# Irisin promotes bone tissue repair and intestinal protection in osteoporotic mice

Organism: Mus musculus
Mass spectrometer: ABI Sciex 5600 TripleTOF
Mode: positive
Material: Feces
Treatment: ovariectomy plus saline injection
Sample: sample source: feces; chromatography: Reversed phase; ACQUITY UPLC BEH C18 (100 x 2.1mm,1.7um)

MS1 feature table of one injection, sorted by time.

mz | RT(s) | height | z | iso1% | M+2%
127.5134 | 55 | 1.7e6 | - | - | -
154.0502 | 55 | 8.9e5 | - | - | -
120.5234 | 55 | 8.6e5 | - | - | -
212.0533 | 55 | 4.5e6 | - | - | -
294.1553 | 55 | 3.2e6 | - | - | -
190.0714 | 55 | 2.1e6 | - | - | -
102.0301 | 55 | 1.7e6 | - | - | -
276.1084 | 55 | 1.7e6 | - | - | -
240.0869 | 55 | 1.5e6 | - | - | -
191.0489 | 55 | 1.2e6 | - | - | -
228.0273 | 55 | 1.2e6 | - | - | -
222.0803 | 55 | 1.1e6 | - | - | -
131.5424 | 55 | 8.8e5 | - | - | -
332.0747 | 55 | 8.7e5 | - | - | -
276.1446 | 55 | 8.5e5 | - | - | -
140.0344 | 56 | 2.3e6 | - | - | -
122.0815 | 57 | 1.2e6 | - | - | -
99.5316 | 58 | 8.5e5 | - | - | -
88.5069 | 59 | 2.1e6 | - | - | -
110.0204 | 59 | 1.2e6 | - | - | -
126.0222 | 61 | 4.2e6 | - | - | -
89.5073 | 61 | 1.5e6 | - | - | -
151.0392 | 61 | 1.3e6 | - | - | -
154.9904 | 61 | 1.2e6 | - | - | -
117.0061 | 61 | 1.0e6 | - | - | -
98.5126 | 61 | 4.8e6 | - | - | -
145.0354 | 61 | 1.1e6 | - | - | -
97.9919 | 61 | 9.0e5 | - | - | -
107.0003 | 62 | 1.4e6 | - | - | -
113.9641 | 63 | 4.3e6 | - | - | -
182.9856 | 63 | 2.3e6 | - | - | -
97.5121 | 63 | 1.9e6 | - | - | -
172.9774 | 64 | 1.3e6 | - | - | -
128.9510 | 64 | 1.3e6 | - | - | -
161.0965 | 64 | 8.6e5 | - | - | -
183.0809 | 65 | 2.3e6 | - | - | -
141.9588 | 66 | 5.2e6 | - | - | -
84.9603 | 66 | 1.3e6 | - | - | -
137.1326 | 66 | 1.1e6 | - | - | -
203.1799 | 66 | 8.9e5 | - | - | -
